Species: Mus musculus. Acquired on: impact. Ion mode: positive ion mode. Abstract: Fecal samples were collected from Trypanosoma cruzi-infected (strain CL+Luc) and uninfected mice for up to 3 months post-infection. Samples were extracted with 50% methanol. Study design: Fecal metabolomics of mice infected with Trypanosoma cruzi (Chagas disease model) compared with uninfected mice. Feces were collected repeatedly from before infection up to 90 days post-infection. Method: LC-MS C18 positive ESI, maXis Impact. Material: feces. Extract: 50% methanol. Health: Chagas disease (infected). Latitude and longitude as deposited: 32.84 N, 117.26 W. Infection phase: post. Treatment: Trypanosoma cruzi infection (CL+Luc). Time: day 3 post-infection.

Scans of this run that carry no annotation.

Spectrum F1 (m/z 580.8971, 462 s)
117.0950 = 833, 145.0861 = 465, 175.1365 = 638, 234.1794 = 438, 313.2004 = 546, 339.2868 = 422, 505.3039 = 605, 554.3760 = 1000, 554.8824 = 859

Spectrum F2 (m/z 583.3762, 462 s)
117.0574 = 14, 117.0944 = 38, 151.0777 = 13, 175.1002 = 14, 213.1264 = 17, 233.1754 = 16, 255.1590 = 14, 313.2009 = 14, 331.1742 = 19, 331.2184 = 14, 389.2132 = 31, 447.2583 = 25, 505.3048 = 25, 554.3763 = 40, 554.8693 = 24, 555.3812 = 15, 583.3758 = 1000

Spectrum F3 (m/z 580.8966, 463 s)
117.0611 = 305, 117.0946 = 596, 175.1367 = 564, 255.1649 = 277, 313.2028 = 489, 371.2371 = 309, 389.2188 = 656, 389.2578 = 270, 505.2953 = 503, 554.3734 = 1000, 554.8760 = 511, 563.3408 = 379

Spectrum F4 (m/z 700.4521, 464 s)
103.0436 = 33, 108.0905 = 19, 117.0945 = 58, 131.0744 = 21, 175.1359 = 38, 186.1290 = 24, 233.1787 = 25, 306.2736 = 17, 664.4436 = 22, 664.9359 = 20, 671.9501 = 21, 681.4072 = 22, 700.4520 = 1000

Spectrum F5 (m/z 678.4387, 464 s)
99.0838 = 32, 103.0445 = 26, 115.0834 = 24, 117.0951 = 79, 131.0738 = 38, 175.1381 = 60, 189.1137 = 24, 233.1809 = 27, 642.4302 = 61, 642.9283 = 37, 676.4353 = 25, 678.4371 = 1000

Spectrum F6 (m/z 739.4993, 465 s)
86.1021 = 121, 116.0754 = 94, 117.0944 = 47, 120.0854 = 86, 175.1346 = 48, 233.1727 = 61, 263.1428 = 139, 459.3615 = 182, 460.3590 = 44, 737.4870 = 1000, 737.9879 = 861

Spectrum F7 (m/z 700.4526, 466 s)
81.0378 = 15, 87.0484 = 15, 103.0466 = 10, 115.0795 = 10, 117.0963 = 55, 133.0882 = 18, 137.1112 = 12, 157.1063 = 19, 157.1280 = 20, 175.1367 = 54, 176.1403 = 11, 186.1288 = 36, 207.1263 = 10, 233.1756 = 17, 255.1512 = 11, 291.2208 = 12, 313.2033 = 17, 333.1597 = 17, 371.2588 = 10, 389.2473 = 17, 391.1974 = 10, 449.2425 = 23, 507.2769 = 23, 565.3202 = 11, 623.3572 = 20, 671.4458 = 22, 681.4022 = 30, 700.4508 = 1000

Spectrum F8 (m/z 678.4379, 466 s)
87.0498 = 12, 103.0449 = 19, 108.0935 = 13, 117.0958 = 68, 131.0711 = 12, 157.1273 = 16, 165.0880 = 13, 175.1370 = 49, 233.1764 = 30, 313.2014 = 10, 347.1660 = 19, 389.2530 = 16, 405.2146 = 26, 429.2973 = 10, 447.2839 = 13, 463.2582 = 13, 521.3060 = 19, 522.2996 = 11, 579.3328 = 15, 637.3800 = 20, 649.4288 = 19, 649.9335 = 28, 676.4810 = 15, 678.4376 = 1000

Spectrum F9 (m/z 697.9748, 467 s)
87.0487 = 203, 99.0860 = 215, 103.0449 = 235, 108.0906 = 219, 115.0807 = 279, 117.0955 = 979, 157.1063 = 230, 175.1372 = 646, 186.1206 = 147, 215.1487 = 156, 233.1763 = 589, 313.2004 = 186, 331.2171 = 169, 389.2504 = 260, 391.1877 = 247, 449.2354 = 185, 507.2719 = 211, 565.3221 = 207, 623.3594 = 215, 671.4465 = 350, 682.4108 = 162, 694.4645 = 1000, 694.9631 = 264, 695.4666 = 164

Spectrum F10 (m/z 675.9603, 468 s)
81.0349 = 239, 87.0484 = 348, 99.0859 = 242, 103.0427 = 479, 108.0920 = 260, 117.0951 = 1000, 131.0777 = 325, 146.1201 = 199, 157.1257 = 433, 175.1385 = 756, 176.1370 = 224, 186.1277 = 224, 233.1772 = 765, 255.1594 = 228, 313.2003 = 253, 331.2104 = 373, 347.1701 = 233, 371.2381 = 199, 389.2506 = 492, 405.2132 = 359, 463.2529 = 196, 521.2949 = 280, 579.3344 = 393, 637.3773 = 411, 649.4389 = 501, 649.9399 = 280, 672.4550 = 377, 672.9521 = 359

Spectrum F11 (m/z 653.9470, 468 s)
87.0492 = 201, 99.0862 = 319, 103.0448 = 188, 108.0891 = 173, 117.0958 = 1000, 157.1262 = 296, 175.1361 = 729, 205.1125 = 190, 233.1806 = 393, 313.2023 = 328, 331.2110 = 302, 361.1822 = 224, 389.2554 = 192, 419.2264 = 328, 420.2284 = 167, 477.2738 = 237, 505.3330 = 254, 535.3174 = 247, 593.3544 = 416, 596.0605 = 214, 620.4279 = 175, 620.9042 = 171, 627.4186 = 313, 627.9334 = 279, 628.4241 = 194, 650.4309 = 231, 651.3898 = 412, 651.4274 = 287

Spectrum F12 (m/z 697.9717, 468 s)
89.0658 = 69, 99.0868 = 209, 103.0443 = 129, 117.0976 = 427, 147.0694 = 123, 157.1086 = 146, 158.0780 = 129, 175.1372 = 297, 233.1791 = 213, 313.2000 = 94, 333.1560 = 89, 367.1972 = 140, 389.2584 = 106, 391.2012 = 113, 447.3019 = 94, 449.2415 = 72, 505.3420 = 82, 623.3523 = 108, 664.4077 = 82, 671.4398 = 173, 681.3993 = 114, 693.9639 = 221, 694.4637 = 1000, 694.9625 = 695, 695.3441 = 71, 695.4645 = 146

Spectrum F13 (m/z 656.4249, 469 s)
103.0430 = 18, 115.0801 = 8, 117.0950 = 49, 147.0661 = 8, 157.1080 = 9, 157.1272 = 11, 175.1362 = 25, 186.1291 = 14, 205.1098 = 9, 215.1503 = 10, 233.1763 = 20, 303.1437 = 11, 313.2035 = 13, 331.2102 = 10, 361.1833 = 25, 371.2464 = 9, 389.2526 = 22, 419.2278 = 24, 447.2928 = 10, 477.2642 = 23, 535.3116 = 17, 593.3532 = 16, 627.4214 = 27, 627.9286 = 9, 651.3957 = 8, 652.3997 = 15, 653.4094 = 8, 656.4240 = 1000

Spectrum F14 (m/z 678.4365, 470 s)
87.0490 = 10, 99.0879 = 15, 103.0434 = 28, 115.0779 = 16, 117.0959 = 58, 131.0715 = 10, 157.1049 = 11, 157.1265 = 10, 175.1375 = 47, 186.1303 = 17, 233.1790 = 23, 289.1305 = 15, 313.1981 = 12, 331.2130 = 9, 347.1716 = 18, 348.1629 = 9, 371.2422 = 11, 389.2508 = 12, 405.2093 = 17, 447.2877 = 9, 463.2511 = 19, 521.2997 = 11, 579.3358 = 21, 580.3381 = 10, 637.3734 = 17, 649.4333 = 18, 649.9456 = 14, 678.4369 = 1000

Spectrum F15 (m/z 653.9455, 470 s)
87.0495 = 299, 99.0852 = 237, 103.0434 = 284, 108.0896 = 137, 115.0790 = 166, 117.0964 = 1000, 147.0724 = 147, 157.1065 = 301, 158.1293 = 127, 175.1361 = 385, 186.1290 = 169, 233.1781 = 316, 255.1583 = 139, 291.2203 = 112, 313.1960 = 130, 331.2104 = 175, 361.1836 = 273, 389.2462 = 244, 419.2255 = 183, 477.2672 = 325, 535.3115 = 373, 593.3520 = 206, 627.4243 = 219, 627.9178 = 181, 650.4320 = 378, 650.9401 = 206, 651.3905 = 391, 652.4003 = 184

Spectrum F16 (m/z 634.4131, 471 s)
59.0575 = 10, 87.0489 = 15, 99.0860 = 11, 103.0435 = 8, 108.0913 = 19, 115.0797 = 13, 117.0964 = 49, 157.1073 = 13, 157.1251 = 12, 175.1356 = 48, 233.1766 = 18, 331.2074 = 8, 375.1993 = 23, 389.2530 = 13, 433.2462 = 18, 447.2977 = 10, 491.2753 = 8, 545.3632 = 8, 549.3188 = 20, 605.4135 = 23, 605.9139 = 16, 607.3727 = 12, 608.3657 = 11, 631.4171 = 8, 634.4112 = 1000

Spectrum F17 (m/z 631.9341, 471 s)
89.0654 = 141, 99.0849 = 162, 103.0430 = 197, 108.0904 = 228, 115.0793 = 234, 117.0954 = 1000, 157.1075 = 281, 157.1238 = 266, 175.1355 = 458, 233.1774 = 141, 313.2007 = 147, 375.2060 = 341, 389.2498 = 304, 433.2408 = 317, 549.3246 = 276, 598.4048 = 125, 605.4059 = 311, 605.9120 = 254, 607.3672 = 407, 628.4226 = 301, 628.9164 = 124, 629.4300 = 124, 630.3716 = 124

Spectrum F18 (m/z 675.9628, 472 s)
87.0483 = 118, 103.0448 = 155, 108.0909 = 111, 117.0959 = 380, 118.0995 = 111, 133.0907 = 85, 147.0703 = 101, 157.1106 = 163, 163.0981 = 103, 175.1363 = 277, 191.0968 = 119, 233.1810 = 85, 331.2104 = 88, 347.1753 = 119, 389.2496 = 99, 405.2038 = 84, 463.2610 = 105, 579.3412 = 84, 637.3875 = 84, 649.4378 = 130, 649.9412 = 103, 671.9453 = 161, 672.4489 = 1000, 672.9537 = 429, 673.4456 = 130

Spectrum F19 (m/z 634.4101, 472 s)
87.0486 = 9, 99.0839 = 15, 103.0441 = 33, 108.0906 = 7, 115.0813 = 12, 117.0961 = 44, 157.1054 = 9, 157.1292 = 16, 161.0886 = 9, 175.1368 = 26, 186.1279 = 15, 233.1748 = 12, 313.2016 = 10, 317.1577 = 12, 375.2018 = 17, 389.2545 = 7, 429.2878 = 9, 433.2433 = 19, 447.2932 = 8, 489.2646 = 8, 491.2790 = 16, 549.3254 = 21, 603.3997 = 8, 605.4100 = 20, 605.9117 = 21, 606.4175 = 9, 607.3663 = 10, 634.4120 = 1000

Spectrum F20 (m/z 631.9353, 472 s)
99.0858 = 360, 103.0437 = 595, 115.0778 = 286, 117.0954 = 812, 133.0909 = 256, 157.1067 = 333, 157.1249 = 372, 175.1353 = 1000, 186.1293 = 381, 221.1407 = 241, 233.1807 = 634, 277.1671 = 268, 313.2011 = 289, 331.2154 = 241, 375.2041 = 315, 389.2513 = 318, 390.2622 = 277, 433.2398 = 530, 447.2945 = 238, 491.2845 = 265, 549.3276 = 414, 605.4094 = 455, 605.9102 = 527, 607.3701 = 274, 608.3674 = 312, 628.4233 = 298, 628.9170 = 229, 629.4414 = 262

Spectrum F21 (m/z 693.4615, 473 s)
117.0963 = 80, 131.0753 = 106, 157.1080 = 32, 175.1357 = 74, 282.2821 = 54, 656.4222 = 73, 656.9411 = 30, 689.9318 = 63, 690.4168 = 77, 691.4636 = 165, 693.4604 = 1000

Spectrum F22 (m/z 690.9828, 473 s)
87.0467 = 270, 103.0439 = 267, 108.0921 = 308, 117.0961 = 399, 131.0745 = 1000, 157.1252 = 280, 175.1358 = 466, 186.1280 = 321, 233.1733 = 328, 315.1433 = 294, 656.4277 = 294, 656.9293 = 561, 689.4353 = 825

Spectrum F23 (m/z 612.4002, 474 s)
117.0935 = 34, 131.0727 = 30, 175.1354 = 47, 184.0764 = 25, 233.1744 = 26, 279.2313 = 34, 389.2218 = 33, 583.3835 = 34, 583.8995 = 51, 584.3931 = 24, 609.3573 = 25, 612.3979 = 1000

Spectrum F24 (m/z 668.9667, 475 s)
117.0947 = 641, 131.0741 = 461, 133.0909 = 372, 157.1257 = 350, 158.0923 = 346, 233.1792 = 329, 255.1573 = 359, 507.3132 = 397, 611.0738 = 410, 634.4102 = 663, 634.9091 = 620, 637.3761 = 363, 667.3735 = 444, 667.4169 = 1000

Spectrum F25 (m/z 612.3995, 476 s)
117.0961 = 25, 135.1227 = 17, 157.1051 = 15, 175.1353 = 38, 184.0766 = 15, 233.1757 = 19, 279.2293 = 26, 331.2148 = 16, 389.2588 = 22, 447.2746 = 22, 583.4033 = 28, 583.8961 = 40, 612.3973 = 1000

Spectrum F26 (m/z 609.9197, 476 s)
99.0857 = 299, 117.0582 = 345, 117.0951 = 1000, 215.1483 = 295, 233.1801 = 572, 279.2349 = 277, 313.1980 = 313, 331.1742 = 284, 331.2149 = 345, 389.2205 = 399, 447.2640 = 442, 448.2561 = 320, 505.3044 = 406, 583.3886 = 968, 583.8986 = 820, 606.3951 = 306, 606.7092 = 324, 606.9191 = 363, 607.3071 = 277

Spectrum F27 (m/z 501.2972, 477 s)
498.3535 = 53, 499.2763 = 44, 499.3403 = 579, 501.2990 = 1000

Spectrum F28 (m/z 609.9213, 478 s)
87.0476 = 353, 99.0864 = 332, 117.0603 = 380, 117.0926 = 568, 175.1389 = 678, 233.1765 = 654, 255.1598 = 370, 313.1963 = 267, 325.2137 = 322, 326.2163 = 767, 327.2209 = 281, 389.2143 = 503, 389.2515 = 301, 447.2613 = 490, 505.2976 = 548, 563.3380 = 387, 583.4037 = 1000, 583.9035 = 264, 606.4094 = 531, 606.9171 = 260, 607.3724 = 271, 607.4197 = 281

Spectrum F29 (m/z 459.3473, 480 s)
95.0904 = 74, 107.0926 = 44, 109.1060 = 55, 135.1226 = 55, 149.0986 = 83, 163.1167 = 48, 165.0948 = 1000, 166.0976 = 61, 175.1144 = 52, 177.0939 = 161, 189.1651 = 42, 191.1103 = 142, 203.1075 = 87, 205.1252 = 200, 337.2034 = 41, 413.3452 = 59, 414.3481 = 46, 419.1248 = 72, 441.3344 = 87, 457.3500 = 282

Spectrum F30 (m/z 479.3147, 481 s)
109.1052 = 77, 121.1072 = 113, 135.1187 = 80, 137.1003 = 87, 147.1210 = 89, 149.1019 = 86, 149.1338 = 75, 163.1140 = 89, 165.0944 = 602, 166.0975 = 73, 187.0770 = 76, 203.1135 = 74, 205.1183 = 78, 477.2997 = 466, 479.3145 = 1000

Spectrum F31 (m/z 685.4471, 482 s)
99.0853 = 12, 103.0414 = 18, 108.0919 = 15, 115.0808 = 10, 117.0965 = 74, 147.0686 = 9, 157.1057 = 14, 175.1371 = 34, 186.1274 = 15, 233.1763 = 16, 313.1962 = 8, 331.2083 = 14, 361.1920 = 18, 389.2538 = 20, 419.2285 = 27, 447.2964 = 13, 477.2659 = 26, 478.2724 = 12, 505.3354 = 17, 535.3094 = 16, 593.3453 = 21, 594.3656 = 10, 651.3868 = 10, 652.4048 = 13, 656.4342 = 12, 656.9500 = 10, 679.4675 = 10, 685.4455 = 1000

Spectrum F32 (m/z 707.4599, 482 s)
87.0505 = 13, 99.0846 = 31, 103.0427 = 15, 117.0956 = 57, 157.1063 = 15, 157.1283 = 9, 165.0883 = 11, 175.1369 = 62, 176.1404 = 9, 186.1271 = 24, 233.1784 = 33, 255.1639 = 12, 273.1681 = 9, 313.2007 = 12, 347.1708 = 18, 371.2363 = 12, 389.2532 = 26, 405.2131 = 19, 447.2924 = 34, 463.2550 = 24, 487.3254 = 12, 505.3312 = 12, 521.2930 = 24, 579.3326 = 14, 637.3831 = 26, 678.9550 = 10, 695.4179 = 23, 707.4576 = 1000

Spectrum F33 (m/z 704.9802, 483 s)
81.0374 = 170, 99.0861 = 257, 103.0442 = 353, 108.0928 = 118, 115.0809 = 245, 117.0948 = 1000, 157.1272 = 267, 163.1011 = 168, 175.1363 = 551, 186.1277 = 384, 233.1785 = 343, 249.1344 = 139, 313.2020 = 202, 331.2104 = 139, 347.1700 = 180, 405.2142 = 254, 447.2954 = 197, 463.2479 = 319, 505.3338 = 124, 521.2970 = 177, 579.3335 = 222, 637.3839 = 151, 678.4456 = 120, 695.4276 = 275, 696.4326 = 164, 701.4717 = 492, 701.9767 = 237, 702.4730 = 163

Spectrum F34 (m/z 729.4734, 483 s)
87.0497 = 26, 99.0857 = 51, 103.0450 = 23, 115.0803 = 20, 117.0966 = 83, 133.0929 = 19, 158.0792 = 39, 175.1362 = 98, 186.1281 = 34, 187.0971 = 18, 233.1812 = 30, 234.1796 = 20, 313.2018 = 19, 331.2133 = 44, 371.2449 = 19, 389.2539 = 68, 391.2028 = 24, 447.2935 = 33, 449.2387 = 21, 487.3272 = 17, 505.3297 = 28, 507.2803 = 23, 563.3754 = 23, 603.4116 = 17, 623.3647 = 22, 625.3600 = 17, 681.3942 = 22, 729.4711 = 1000

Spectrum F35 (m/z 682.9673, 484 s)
87.0490 = 134, 99.0858 = 393, 103.0438 = 299, 108.0901 = 134, 115.0804 = 282, 117.0959 = 1000, 147.0707 = 245, 157.1097 = 354, 172.0953 = 197, 175.1362 = 620, 186.1265 = 184, 205.1097 = 202, 233.1763 = 181, 331.2122 = 167, 361.1842 = 133, 371.2402 = 148, 389.2543 = 338, 419.2210 = 175, 447.2979 = 213, 477.2699 = 240, 535.3043 = 282, 593.3510 = 309, 651.3972 = 386, 656.4347 = 177, 656.9418 = 135, 679.4566 = 327, 679.9556 = 152, 680.4654 = 181

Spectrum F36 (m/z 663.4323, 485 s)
87.0492 = 13, 103.0433 = 11, 108.0890 = 9, 117.0965 = 59, 133.0896 = 9, 157.1084 = 14, 157.1248 = 16, 161.0855 = 13, 175.1359 = 52, 186.1285 = 17, 215.1498 = 10, 233.1780 = 23, 313.2000 = 16, 331.2104 = 14, 371.2467 = 9, 375.2039 = 23, 389.2532 = 26, 433.2461 = 26, 434.2459 = 9, 447.2961 = 15, 491.2801 = 22, 549.3252 = 28, 607.3605 = 12, 634.4329 = 22, 634.9236 = 13, 635.4265 = 8, 660.4364 = 10, 663.4313 = 1000

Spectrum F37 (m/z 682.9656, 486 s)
99.0854 = 214, 103.0433 = 225, 115.0797 = 215, 117.0964 = 950, 157.1289 = 164, 175.1369 = 575, 176.1373 = 141, 186.1289 = 124, 233.1770 = 402, 331.2053 = 135, 361.1861 = 197, 389.2500 = 239, 447.2926 = 194, 477.2663 = 254, 535.3043 = 200, 593.3516 = 178, 651.3937 = 332, 656.4444 = 268, 679.4521 = 1000, 679.7645 = 171, 679.9517 = 338, 680.4560 = 295

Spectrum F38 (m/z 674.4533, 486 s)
87.0499 = 327, 103.0409 = 311, 115.0796 = 301, 117.0972 = 1000, 147.0703 = 291, 157.1051 = 191, 157.1282 = 344, 175.1340 = 304, 213.1280 = 392, 233.1802 = 236, 291.2221 = 236, 361.1839 = 226, 477.2686 = 525, 535.3008 = 332, 593.3604 = 414, 651.3932 = 560, 652.3861 = 296, 671.4125 = 480, 671.9282 = 261, 672.4203 = 334

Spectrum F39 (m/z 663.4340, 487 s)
99.0854 = 21, 103.0439 = 26, 117.0963 = 38, 157.1052 = 16, 157.1254 = 17, 175.1368 = 36, 176.1387 = 22, 233.1767 = 15, 313.2018 = 27, 371.2522 = 12, 375.2032 = 25, 376.2013 = 10, 389.2556 = 31, 429.2843 = 11, 433.2440 = 30, 447.2965 = 16, 491.2894 = 18, 549.3206 = 19, 550.3197 = 13, 603.4178 = 12, 607.3599 = 27, 634.4400 = 33, 637.4155 = 11, 638.4993 = 11, 661.4059 = 13, 663.4315 = 1000

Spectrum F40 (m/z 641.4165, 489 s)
81.0391 = 19, 87.0480 = 18, 115.0817 = 19, 117.0960 = 57, 175.1346 = 38, 186.1283 = 19, 233.1779 = 28, 389.2242 = 22, 447.2623 = 20, 505.2996 = 21, 563.3372 = 31, 581.3829 = 17, 581.7182 = 29, 612.4179 = 34, 612.9161 = 49, 621.3798 = 16, 639.4122 = 17, 641.4188 = 1000

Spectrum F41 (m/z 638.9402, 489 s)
99.0863 = 498, 115.0815 = 560, 117.0592 = 392, 117.0958 = 1000, 157.1286 = 256, 175.1371 = 922, 233.1780 = 543, 255.1622 = 249, 331.2080 = 314, 371.2388 = 333, 389.2256 = 524, 447.2531 = 476, 505.3020 = 434, 581.7134 = 278, 612.4130 = 877, 612.9158 = 557, 613.4281 = 249, 621.3780 = 456, 635.3876 = 278, 635.4286 = 324, 635.7296 = 281, 635.9216 = 346, 637.3879 = 278

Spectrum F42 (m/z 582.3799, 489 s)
103.0444 = 47, 115.0797 = 65, 117.0953 = 186, 133.0923 = 48, 157.1261 = 51, 175.1390 = 70, 331.2119 = 80, 389.2562 = 107, 426.2576 = 49, 447.2939 = 85, 484.2885 = 59, 505.3352 = 76, 506.3382 = 73, 513.3227 = 58, 539.3105 = 47, 580.0266 = 44, 580.3710 = 79, 582.3779 = 1000

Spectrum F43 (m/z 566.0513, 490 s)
87.0505 = 347, 99.0864 = 452, 117.0937 = 982, 145.0917 = 1000, 162.9116 = 484, 175.1380 = 845, 313.1952 = 448, 371.2457 = 365, 389.2556 = 790, 437.2496 = 630, 447.2918 = 927, 491.3037 = 361, 495.2818 = 420, 505.3373 = 365, 553.3177 = 584, 563.3719 = 712

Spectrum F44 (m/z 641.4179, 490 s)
81.0363 = 15, 89.0642 = 9, 99.0854 = 24, 108.0900 = 10, 117.0950 = 48, 133.0887 = 13, 157.1238 = 13, 175.1369 = 35, 233.1793 = 20, 313.2005 = 20, 331.1766 = 16, 389.2178 = 20, 389.2501 = 21, 447.2594 = 14, 447.2946 = 24, 448.2620 = 16, 491.2993 = 10, 505.3073 = 14, 563.3545 = 19, 564.3507 = 14, 582.0510 = 9, 612.4150 = 38, 612.9221 = 14, 613.4211 = 12, 621.3807 = 20, 621.4153 = 16, 639.4200 = 11, 641.4186 = 1000

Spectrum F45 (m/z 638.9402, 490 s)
99.0858 = 294, 115.0793 = 264, 117.0577 = 391, 117.0957 = 927, 133.0932 = 258, 157.1209 = 364, 175.1017 = 327, 175.1376 = 1000, 186.1290 = 303, 233.1779 = 548, 389.2202 = 821, 389.2585 = 433, 447.2572 = 439, 447.2945 = 530, 505.3029 = 648, 563.3414 = 488, 612.4174 = 415, 612.9130 = 567, 613.4238 = 451, 621.3705 = 291, 635.4008 = 361, 635.4333 = 373, 635.7308 = 421, 635.9107 = 379, 637.4152 = 285

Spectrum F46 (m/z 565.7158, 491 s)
81.0384 = 327, 117.0954 = 1000, 145.0909 = 963, 175.1375 = 438, 186.1298 = 334, 255.1597 = 287, 331.2072 = 467, 389.2495 = 761, 433.2574 = 331, 437.2374 = 467, 447.2886 = 724, 495.2789 = 346, 505.3348 = 316, 520.3159 = 360, 563.3270 = 338

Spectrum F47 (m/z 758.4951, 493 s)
87.0487 = 17, 99.0853 = 22, 103.0444 = 31, 115.0800 = 16, 117.0958 = 70, 157.1068 = 21, 157.1260 = 25, 158.0800 = 17, 175.1369 = 66, 186.1296 = 31, 215.1476 = 18, 233.1767 = 28, 235.1194 = 15, 313.2030 = 15, 331.2077 = 15, 389.2517 = 34, 391.1917 = 18, 447.2925 = 26, 449.2409 = 19, 505.3309 = 14, 507.2759 = 15, 565.3199 = 27, 591.4614 = 14, 623.3611 = 19, 681.4040 = 16, 739.4431 = 31, 740.4503 = 18, 758.4933 = 1000

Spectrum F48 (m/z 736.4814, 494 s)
81.0370 = 13, 87.0493 = 16, 99.0849 = 19, 103.0444 = 25, 115.0793 = 23, 117.0949 = 60, 157.1053 = 26, 157.1257 = 27, 175.1365 = 63, 186.1282 = 43, 215.1515 = 14, 233.1769 = 32, 291.2172 = 12, 313.1985 = 14, 331.2121 = 14, 347.1679 = 17, 371.2436 = 14, 389.2484 = 25, 405.2113 = 17, 447.2939 = 38, 463.2470 = 14, 505.3372 = 20, 521.2946 = 17, 579.3367 = 24, 637.3744 = 31, 695.4207 = 31, 707.4699 = 15, 736.4799 = 1000

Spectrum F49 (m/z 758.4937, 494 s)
99.0842 = 21, 103.0422 = 17, 115.0773 = 20, 117.0949 = 106, 157.1065 = 26, 175.1373 = 67, 186.1266 = 38, 215.1471 = 15, 233.1789 = 32, 313.1996 = 23, 331.2111 = 14, 333.1565 = 17, 389.2502 = 33, 391.1957 = 16, 429.2830 = 13, 447.2946 = 36, 449.2381 = 15, 479.2947 = 14, 507.2790 = 21, 508.2819 = 13, 563.3743 = 20, 565.3264 = 24, 623.3636 = 24, 681.4015 = 45, 682.4104 = 13, 729.4884 = 14, 739.4442 = 19, 758.4924 = 1000

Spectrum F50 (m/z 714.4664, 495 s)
81.0354 = 12, 87.0499 = 12, 99.0856 = 21, 103.0428 = 26, 115.0814 = 10, 117.0957 = 51, 157.1088 = 23, 157.1228 = 20, 175.1365 = 41, 186.1294 = 26, 205.1103 = 9, 215.1443 = 15, 233.1767 = 23, 313.2003 = 14, 331.2104 = 14, 361.1851 = 13, 389.2564 = 25, 419.2292 = 22, 447.2913 = 16, 477.2607 = 19, 505.3354 = 10, 535.3110 = 16, 593.3530 = 21, 651.3948 = 15, 685.4689 = 14, 709.4270 = 27, 710.4307 = 11, 714.4650 = 1000

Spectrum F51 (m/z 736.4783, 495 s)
99.0848 = 19, 103.0437 = 26, 115.0800 = 14, 117.0953 = 63, 118.0998 = 13, 157.1066 = 28, 157.1263 = 19, 175.1358 = 51, 176.1410 = 13, 186.1280 = 31, 191.0958 = 16, 215.1487 = 15, 233.1764 = 40, 313.1992 = 23, 331.2154 = 22, 347.1733 = 16, 389.2510 = 34, 405.2139 = 21, 447.2933 = 33, 463.2497 = 14, 505.3396 = 28, 521.3031 = 12, 579.3339 = 25, 637.3740 = 15, 695.4153 = 18, 696.4257 = 14, 734.5100 = 12, 736.4797 = 1000
